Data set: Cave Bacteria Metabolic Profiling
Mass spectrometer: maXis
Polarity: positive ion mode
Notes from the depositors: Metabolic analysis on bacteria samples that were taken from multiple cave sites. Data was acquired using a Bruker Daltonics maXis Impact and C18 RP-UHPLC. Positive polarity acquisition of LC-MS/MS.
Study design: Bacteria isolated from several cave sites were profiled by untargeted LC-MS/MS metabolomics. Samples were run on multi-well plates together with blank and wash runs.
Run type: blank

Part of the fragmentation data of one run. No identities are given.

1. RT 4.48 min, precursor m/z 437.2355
112.9002 13
127.9870 13
132.9318 14
138.9855 13
184.9924 13
188.9143 24
239.8074 14
243.9034 15
256.9218 13
262.8597 14
267.9406 13
271.8102 14
283.0468 13
283.1204 13
308.9406 19
311.1814 20
313.1427 17
321.8343 14
324.3354 14
324.8976 13
326.8353 16
327.8999 14
338.8531 15
342.8312 13
354.8710 15
363.7974 15
371.7799 17
437.2334 100

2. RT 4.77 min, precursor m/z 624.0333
331.9539 2
351.9584 2
393.9698 3
413.9777 2
415.9712 3
455.9865 3
475.9928 3
477.9878 5
540.0060 12
541.0098 1
558.0161 4
622.0289 100
624.0345 2

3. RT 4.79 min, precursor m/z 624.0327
331.9527 2
351.9597 1
393.9699 4
413.9760 2
415.9706 2
455.9856 3
457.9814 1
475.9925 3
477.9884 6
540.0053 12
541.0085 2
558.0145 5
622.0289 100
624.0318 3

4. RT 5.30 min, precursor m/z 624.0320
269.9370 1
289.9415 1
329.9567 1
331.9531 2
333.9481 1
351.9595 1
393.9701 3
413.9744 3
415.9712 2
455.9863 3
457.9814 1
475.9912 3
477.9888 7
540.0052 12
541.0103 2
558.0157 5
622.0291 100
624.0307 2

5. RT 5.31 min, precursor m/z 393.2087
97.9194 5
103.0884 5
149.0233 17
150.0236 7
192.8884 5
204.9763 5
239.0507 5
247.0911 5
260.8204 5
272.8697 5
295.2026 5
303.9009 6
307.1336 5
308.1362 5
309.1462 6
310.1646 6
324.0346 5
326.1573 5
329.1765 9
332.9330 5
332.9967 5
335.9466 5
343.8256 5
345.2239 5
347.1883 15
363.7101 5
369.8047 5
393.2099 100

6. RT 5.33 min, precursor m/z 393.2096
109.1013 5
112.0865 5
149.0214 19
156.1171 6
173.0051 5
177.0047 5
179.8351 5
180.0564 5
199.0995 6
211.0396 5
239.0907 5
250.0810 6
251.0013 5
255.0848 5
269.0661 7
285.0816 6
305.1258 6
308.8310 5
309.1533 11
311.0691 5
312.1657 6
327.1620 6
329.0815 20
329.1741 11
337.2121 5
347.1885 15
348.1826 6
393.2074 100

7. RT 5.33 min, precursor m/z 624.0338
331.9550 2
351.9605 1
393.9701 3
413.9767 2
415.9702 2
455.9865 2
475.9916 3
477.9868 5
540.0052 13
541.0086 1
558.0148 4
622.0286 100
624.0323 3

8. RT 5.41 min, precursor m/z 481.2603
130.0869 3
139.0863 3
172.0981 11
188.0165 4
189.0400 4
194.0801 3
205.1358 3
242.8491 3
244.8792 4
249.1028 3
250.1738 3
254.0949 5
273.0734 4
277.1154 3
290.8248 3
303.9113 3
309.8170 3
310.0094 3
313.2079 3
317.6614 3
342.0698 3
342.9122 3
347.8547 4
398.1567 4
417.1996 3
426.7134 3
444.4730 3
481.2611 100

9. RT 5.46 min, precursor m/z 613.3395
120.0823 5
124.0796 5
130.0862 10
130.1096 6
139.0746 5
172.0996 7
187.1154 6
210.9932 4
220.9484 4
231.0694 5
326.8640 5
375.2066 5
376.3394 5
390.0513 5
418.0242 5
422.9400 5
439.3708 5
463.7882 5
466.1928 5
469.1461 6
477.8748 6
488.5627 5
490.3129 5
494.4856 5
513.4681 5
521.7758 5
529.9534 5
613.3407 100

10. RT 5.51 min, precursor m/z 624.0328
269.9347 1
287.9454 1
289.9421 2
291.9385 1
331.9542 2
351.9594 2
393.9707 4
413.9751 3
415.9722 2
455.9877 3
457.9812 1
475.9952 4
477.9890 5
540.0045 13
541.0080 2
558.0151 6
622.0292 100
624.0336 3

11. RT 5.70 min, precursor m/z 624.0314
289.9445 1
331.9545 2
351.9603 2
353.9557 1
373.9639 1
393.9688 4
413.9749 2
415.9738 2
455.9854 3
475.9921 3
477.9892 5
540.0044 11
541.0060 2
558.0151 5
622.0289 100
624.0317 3

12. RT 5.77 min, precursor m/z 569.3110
115.9622 10
130.0938 10
141.0625 10
147.1278 17
178.9991 10
201.0988 11
213.1036 11
236.9624 10
244.9072 13
245.1343 13
253.1063 10
279.0214 11
298.2136 12
310.9306 14
316.0620 11
324.1027 10
329.1826 10
330.0776 10
332.8606 10
337.1042 12
338.9958 10
386.0261 11
400.8863 11
405.0081 10
414.8316 10
466.1457 11
467.8768 10
569.3098 100

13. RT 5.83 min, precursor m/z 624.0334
289.9435 1
331.9521 2
351.9575 2
353.9557 1
393.9693 4
413.9758 2
415.9708 2
455.9869 3
475.9939 3
477.9894 6
540.0056 12
541.0052 2
558.0147 5
622.0292 100
624.0355 2

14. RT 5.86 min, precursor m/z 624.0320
269.9355 1
287.9460 1
289.9427 2
291.9363 1
331.9523 1
351.9597 1
352.9418 1
393.9684 4
413.9771 2
415.9711 2
455.9879 2
475.9933 3
477.9890 5
540.0053 13
541.0055 2
558.0146 4
622.0290 100
624.0300 3

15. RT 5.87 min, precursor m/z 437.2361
120.0802 9
130.9795 9
137.0240 10
139.9857 8
141.0720 9
156.0749 8
169.1626 11
197.1299 9
215.0085 8
225.9970 9
233.0862 11
234.1161 8
238.0990 8
239.1184 8
243.0598 9
267.9667 10
267.9992 11
299.9290 9
306.1054 8
319.2648 8
325.0732 10
328.8437 9
337.1684 8
347.2769 9
349.1129 10
349.1947 8
370.8683 8
437.2344 100

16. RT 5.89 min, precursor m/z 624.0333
125.9908 1
269.9394 1
289.9445 1
331.9535 2
351.9616 1
393.9690 4
413.9785 2
415.9728 2
455.9856 3
475.9932 4
477.9873 6
478.9832 1
540.0063 15
541.0082 1
558.0157 4
622.0294 100
624.0334 3

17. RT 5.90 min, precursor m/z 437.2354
130.0847 11
150.9914 14
159.9680 11
173.0889 11
176.0303 11
178.9726 11
184.0151 10
191.9951 12
203.9816 11
210.0937 11
213.1019 11
221.0579 12
263.9601 11
303.9947 11
310.9973 12
311.1621 11
312.1763 12
312.8475 12
313.2202 11
331.2272 12
338.8313 10
340.0179 12
356.9300 12
375.1298 12
380.3259 14
384.9725 10
390.0045 10
437.2352 100

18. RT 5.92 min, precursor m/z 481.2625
158.0791 11
172.0971 12
177.0552 8
187.1210 9
210.1082 9
217.9744 8
249.1909 7
252.1240 7
253.1224 7
259.2052 7
263.0598 8
267.0663 8
289.0616 9
303.3332 11
313.2082 14
321.0790 8
324.1066 8
324.2211 7
325.9163 10
328.1486 7
352.0275 7
367.7020 8
398.7126 7
435.9820 8
439.0005 7
444.2807 7
479.2364 7
481.2618 100

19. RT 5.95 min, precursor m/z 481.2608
92.1150 8
173.1073 8
173.1256 9
174.9850 7
175.1244 7
191.0214 7
200.0208 8
219.0984 8
221.0964 8
224.9078 7
226.0301 7
244.8266 7
261.9168 8
272.9489 7
281.9046 7
293.0599 8
313.2029 8
317.0456 8
333.8590 8
347.1106 7
350.0015 8
374.9722 8
419.7171 9
442.9661 8
445.1149 7
459.2962 9
476.2342 9
481.2614 100

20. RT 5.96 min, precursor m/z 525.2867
130.1007 11
148.9538 10
158.0756 9
177.0208 9
177.0473 9
197.0464 9
227.0384 10
230.8884 9
249.9634 9
275.9192 15
285.9036 10
293.1790 10
302.8868 12
311.8710 9
317.0172 10
354.9388 9
356.9978 10
360.1030 10
373.9067 12
375.9929 9
378.2279 10
380.0432 10
409.2400 9
459.2195 9
466.1458 9
468.1397 12
496.8383 10
525.2886 100

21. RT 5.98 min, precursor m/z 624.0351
269.9364 2
289.9432 1
291.9361 1
331.9534 2
351.9583 2
352.9441 1
393.9702 4
413.9751 2
415.9713 2
455.9884 3
457.9830 2
475.9928 3
477.9889 7
478.9917 1
540.0051 13
541.0077 2
558.0155 6
622.0291 100
624.0348 2

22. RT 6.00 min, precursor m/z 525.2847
74.0261 7
174.0737 6
208.9371 7
220.9900 6
263.1049 9
263.1856 6
280.1018 6
283.9943 6
296.1852 8
309.1283 6
335.9871 6
336.2969 6
341.2323 6
343.1886 7
348.8756 6
349.6891 6
350.0089 6
355.1939 6
398.4665 10
401.7826 6
407.1996 7
430.9911 7
433.1435 7
436.0774 6
460.1613 6
471.0989 6
517.3224 6
525.2850 100

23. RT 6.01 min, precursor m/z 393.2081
72.0267 10
133.9789 14
145.0233 16
149.0215 21
171.0161 11
178.9993 13
186.1190 10
234.0212 13
237.1095 11
252.9484 11
257.8149 14
259.1188 12
293.1381 11
300.9271 10
306.9966 11
308.2657 11
313.2076 12
317.1057 10
325.8660 12
326.1675 12
327.1607 18
329.1885 20
330.0237 12
347.1785 24
357.1743 10
365.1962 10
370.2755 11
393.2061 100

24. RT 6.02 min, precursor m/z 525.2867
123.1184 8
164.9262 7
172.0953 12
184.8845 7
199.0746 7
214.9127 7
234.1164 7
243.0632 7
262.0905 7
272.0860 7
275.1241 8
285.9373 8
293.1689 7
301.1252 9
303.1153 9
325.0773 7
327.0802 7
327.1342 7
351.1514 8
362.9265 7
365.1338 7
384.3998 7
427.2645 8
458.2022 7
465.3185 7
481.2218 10
523.1488 8
525.2874 100

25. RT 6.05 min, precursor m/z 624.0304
289.9420 1
311.9439 1
331.9515 2
349.9652 1
351.9626 1
373.9629 1
393.9696 3
413.9773 3
415.9728 2
455.9880 3
457.9791 2
475.9928 3
477.9890 6
540.0052 12
541.0035 2
558.0176 4
622.0287 100
624.0321 2

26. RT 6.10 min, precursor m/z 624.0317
291.9386 1
331.9537 2
351.9566 2
353.9552 1
393.9703 4
413.9754 2
415.9736 2
455.9859 3
475.9926 4
477.9878 6
478.9880 1
540.0054 13
541.0097 2
558.0165 4
622.0290 100
624.0319 3

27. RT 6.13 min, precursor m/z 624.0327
125.9901 1
186.9622 1
269.9354 1
289.9427 1
292.9218 1
311.9482 1
331.9533 2
351.9600 1
373.9636 1
393.9718 3
413.9790 1
415.9718 2
455.9887 3
475.9922 3
477.9880 5
478.9840 1
540.0037 15
541.0081 1
558.0147 4
602.0217 1
622.0287 100
624.0321 3

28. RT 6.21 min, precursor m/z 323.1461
152.9967 8
153.9804 7
183.0086 7
186.0050 9
197.9718 10
198.9559 4
201.0191 7
215.0330 18
215.9830 7
216.0176 5
216.9729 5
227.9852 19
228.9910 4
229.9987 11
230.9854 7
231.9798 4
245.9947 26
248.0098 19
251.1246 10
260.0109 52
261.0156 4
262.0002 5
278.0215 78
290.0224 54
291.0269 6
308.0312 100
309.0334 9
323.1456 29

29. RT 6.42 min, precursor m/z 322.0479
153.9814 12
155.9931 6
167.0142 7
172.0966 5
186.0104 8
197.0206 8
197.9762 10
201.0168 8
213.0197 9
215.0340 14
215.9851 6
216.0204 7
227.9840 32
230.0014 13
233.0450 5
245.9934 41
248.0111 11
251.1291 6
260.0097 74
261.0111 7
261.9919 6
276.0065 5
278.0220 87
279.0236 7
290.0219 75
308.0317 100
309.0387 12
322.0479 47

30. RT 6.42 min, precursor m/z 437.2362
111.0807 5
115.0735 6
126.0247 6
130.0823 5
142.1057 6
154.8309 5
164.0083 6
164.9261 6
178.0537 5
184.8871 6
189.0620 5
204.1009 6
209.1210 6
213.1096 7
217.1476 5
240.0826 8
242.8369 5
311.1512 6
331.9512 5
333.1982 6
345.1874 6
368.1823 6
371.1902 7
394.1341 6
421.3628 11
435.2269 5
435.3430 5
437.2358 100

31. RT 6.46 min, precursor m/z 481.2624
171.1045 4
172.0959 9
178.0140 4
179.1400 4
211.2074 5
212.0857 8
221.0137 6
225.0778 5
226.0600 5
233.9916 5
248.9964 6
254.1005 5
262.0581 5
267.3068 6
272.9521 5
275.0152 5
280.1584 5
293.2040 7
308.9048 5
314.1957 5
321.2108 5
329.9551 4
339.1905 5
340.1867 4
358.9647 5
399.0540 6
437.8102 5
481.2599 100

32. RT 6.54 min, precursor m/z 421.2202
108.0388 7
109.0972 7
152.9911 12
162.9104 9
164.9307 7
167.9907 7
173.1009 8
186.1216 8
194.2325 8
221.0608 8
224.0559 7
226.9543 7
237.1889 7
241.9857 9
251.1400 10
252.1838 7
254.1003 7
259.1923 7
282.8195 7
286.0479 9
294.2076 9
305.7960 7
347.1696 8
362.1123 9
363.1684 9
377.2309 7
419.3422 7
421.2181 100

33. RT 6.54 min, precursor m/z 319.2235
66.9096 7
133.0969 9
137.0939 7
151.1100 9
153.9815 9
167.0120 7
183.0057 6
186.0083 12
200.9689 9
201.0151 7
215.0333 19
215.9823 7
226.0496 6
227.9869 19
229.9971 21
230.9781 11
232.9641 8
233.0434 9
245.9950 23
248.0107 22
248.9931 8
260.0120 96
261.0016 10
278.0204 78
290.0212 73
308.0310 100
308.0928 8
319.2192 10

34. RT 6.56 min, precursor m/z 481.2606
147.9995 9
160.0887 6
167.0773 6
172.0981 9
173.0982 10
181.0260 6
184.8870 7
186.1105 8
197.1271 5
200.9776 7
201.1185 6
223.0394 6
244.8885 6
251.1368 6
269.7952 7
281.2005 6
302.8035 6
302.8519 6
311.1795 6
316.7763 7
343.2215 6
345.2388 7
437.1528 6
452.1710 6
461.4311 6
469.2021 6
479.2630 6
481.2602 100

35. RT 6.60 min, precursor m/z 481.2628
45.9506 5
79.8770 8
109.0992 5
172.0913 6
184.9005 5
186.0863 5
211.1466 5
228.1327 5
237.0849 6
240.0846 6
252.8850 5
277.2214 5
299.1928 5
301.1456 5
302.9661 7
304.1575 5
315.9702 6
316.8082 5
317.9910 5
323.1516 5
324.8010 5
341.2248 6
353.2740 5
371.2168 7
413.2343 5
431.1515 6
465.0778 5
481.2617 100

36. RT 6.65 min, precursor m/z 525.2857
135.0025 6
158.0979 6
172.0886 11
173.1045 8
174.0892 8
188.9006 6
194.0773 6
210.9184 6
223.0987 6
244.9974 7
249.1091 7
250.1077 6
252.8735 6
254.0971 10
257.1640 9
264.2797 8
301.1440 10
323.2495 6
343.2206 6
346.2034 7
353.1954 7
420.7109 6
429.7282 6
432.3450 6
477.8270 10
522.5947 10
523.5859 6
525.2875 100

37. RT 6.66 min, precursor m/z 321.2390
135.1180 5
139.9998 5
153.9812 10
159.1194 4
167.0119 7
172.0965 6
186.0057 11
197.9745 5
201.0209 5
215.0358 8
216.0162 7
227.9854 15
230.0003 13
230.9841 4
231.9796 7
233.0488 4
245.9940 30
248.0120 15
260.0108 57
261.0020 6
278.0211 61
279.0253 7
280.0028 4
280.0330 4
290.0211 62
308.0324 100
309.0344 8
310.0352 5

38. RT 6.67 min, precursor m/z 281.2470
93.0311 7
94.0365 9
107.0869 7
109.1013 7
110.0627 9
112.0801 7
121.0264 20
123.1117 9
129.0642 7
134.1056 7
135.1209 7
137.1171 7
139.1122 9
147.0989 9
149.0221 100
150.0242 31
155.0881 7
157.0599 8
163.1439 8
167.1724 7
172.0965 7
173.1333 8
190.8702 7
196.0541 7
228.8599 7
235.8836 9
236.1156 7
251.1463 7

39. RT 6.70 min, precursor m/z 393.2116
58.9730 8
98.0947 9
99.0499 8
149.0223 14
156.9778 9
159.0843 9
170.0997 8
172.0958 13
173.1151 9
174.9928 8
184.8952 9
188.0929 14
200.0039 9
207.1766 14
208.1075 8
212.9616 8
231.1239 10
259.8552 10
277.1884 10
309.9851 9
333.1183 9
335.2478 8
346.1963 8
349.2320 8
357.2117 8
391.1870 8
391.2774 16
393.2094 100

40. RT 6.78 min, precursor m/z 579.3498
107.9644 12
146.9133 17
158.0829 12
172.0969 39
189.2341 11
201.8607 15
215.1164 14
217.1035 11
240.0803 13
243.0784 16
253.8751 12
254.8074 13
261.1513 11
273.1458 11
284.8188 13
301.1490 11
310.8325 11
322.1875 11
337.1940 12
337.3656 12
341.2064 14
356.1079 13
360.7971 15
362.9639 12
390.1378 14
409.2637 12
483.3745 12
579.3477 100

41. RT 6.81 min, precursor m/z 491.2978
88.0401 14
121.0953 14
126.0386 14
139.0705 11
158.0830 12
184.8908 17
186.1190 11
193.1150 13
197.9934 12
208.2050 13
212.0865 14
212.1270 15
214.1003 10
244.8452 10
252.9105 11
292.9918 12
295.0641 10
315.1476 11
339.2780 15
351.2558 14
352.2630 11
356.8512 11
375.1876 11
419.2610 15
445.3163 12
447.2393 11
489.3124 14
491.2972 100

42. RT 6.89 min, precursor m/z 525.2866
126.0849 8
141.9801 7
178.1413 7
190.1075 9
190.9020 8
224.9394 7
235.9478 7
252.8806 14
254.1053 7
268.9602 7
271.9284 7
289.9510 7
291.2285 7
292.9509 10
305.2125 7
330.0117 7
340.9790 8
345.0211 6
358.1253 7
380.2446 8
383.3401 7
385.3510 10
439.2420 7
439.9338 8
489.8292 7
522.5966 6
523.3396 8
525.2878 100

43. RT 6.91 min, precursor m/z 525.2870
130.0848 6
133.0832 7
151.1112 7
158.0758 6
172.0934 7
173.0053 6
181.9527 7
182.8978 7
184.8938 15
189.0156 7
195.1368 7
203.9064 6
215.0583 6
237.1248 6
252.9105 9
294.9310 6
297.1627 7
301.1400 18
327.2274 6
329.2117 6
341.1185 7
346.8846 7
420.1814 6
437.1615 6
465.2109 7
523.2703 9
523.6070 6
525.2877 100

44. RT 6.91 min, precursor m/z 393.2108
120.0651 12
126.9682 8
140.9564 10
149.0254 22
158.0780 9
160.0008 8
165.0486 9
168.0217 9
171.1695 9
172.0954 14
179.0923 9
179.1748 12
182.0439 12
184.8861 9
185.8885 10
195.0313 9
199.0268 8
212.0865 9
226.9485 8
258.0416 11
270.0959 9
277.1984 10
281.0807 9
300.1496 8
347.7848 11
391.1695 9
391.2740 31
393.2101 100

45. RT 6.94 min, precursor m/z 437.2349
105.0718 11
121.0975 6
137.0949 6
157.0998 6
172.1148 6
179.1402 6
179.1748 8
182.8897 6
184.8896 21
195.1007 6
201.0003 7
252.8784 7
267.0370 7
288.9872 6
301.1380 6
303.2016 6
317.1729 6
319.3040 7
349.7672 6
369.2563 6
376.3204 6
425.1425 7
426.7630 6
432.1800 6
434.3370 14
435.1750 6
435.2237 6
437.2363 100

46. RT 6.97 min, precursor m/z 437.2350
107.9994 5
137.1265 8
149.1384 5
155.0808 6
159.1094 8
171.1123 7
184.8900 16
185.8854 6
203.9022 5
220.0631 6
252.8764 7
253.8661 6
253.9738 6
261.2510 6
268.1328 7
272.1547 6
287.1485 6
324.2533 6
363.1535 5
370.2984 6
389.3258 7
390.2991 7
393.3091 6
417.2162 5
422.3683 5
435.1854 8
435.3057 10
437.2355 100

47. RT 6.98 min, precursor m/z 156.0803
98.0573 7
99.0875 9
104.0474 9
128.0546 9
154.0635 13
156.0800 100

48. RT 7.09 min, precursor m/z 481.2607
158.0779 6
158.9714 5
172.1017 7
174.1024 5
177.0471 6
184.0581 6
184.8841 11
195.0284 6
216.9688 5
234.9258 5
237.1154 6
240.8614 5
262.9532 5
314.8440 5
321.1535 5
321.2355 7
343.2166 8
384.2238 8
385.8113 5
387.8169 7
413.2585 6
425.1791 5
425.3021 6
436.0605 6
473.2582 6
475.0892 7
479.2925 6
481.2602 100

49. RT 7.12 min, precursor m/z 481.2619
126.0403 7
172.0981 8
184.1122 7
184.8885 14
186.0891 7
204.1094 7
211.0629 6
213.1067 6
214.0828 7
216.9689 8
223.1167 7
228.0638 8
237.1064 6
243.1777 7
253.8755 7
272.1474 8
337.1029 6
413.2507 6
414.2615 8
420.8784 8
421.3562 7
425.0072 6
434.3688 7
435.1895 8
461.4371 11
462.4476 6
479.2603 9
481.2609 100

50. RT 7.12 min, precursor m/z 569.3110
134.9679 9
142.9719 8
144.9970 9
158.9665 13
162.9053 11
184.8901 10
192.0364 8
226.9519 31
280.1483 10
284.8457 10
294.9992 8
301.2043 9
320.8676 11
357.2005 9
358.1365 8
359.2068 9
361.1825 13
373.2572 11
400.1824 14
402.2768 8
426.2991 10
433.3254 10
435.9860 8
437.2293 15
504.3342 10
525.1280 9
567.4262 8
569.3143 100

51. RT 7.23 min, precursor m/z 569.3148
164.9308 7
172.0944 8
173.0104 9
190.9031 7
205.1130 7
226.9517 17
227.8746 8
249.1154 10
252.8705 7
253.8722 7
255.0518 7
284.2990 11
285.3054 7
301.1526 10
312.3016 9
314.9146 7
328.0620 10
349.7112 8
355.7779 8
376.3357 8
377.0031 11
385.8465 7
456.7433 8
490.7269 8
499.3600 7
527.3530 10
567.3065 15
569.3157 100
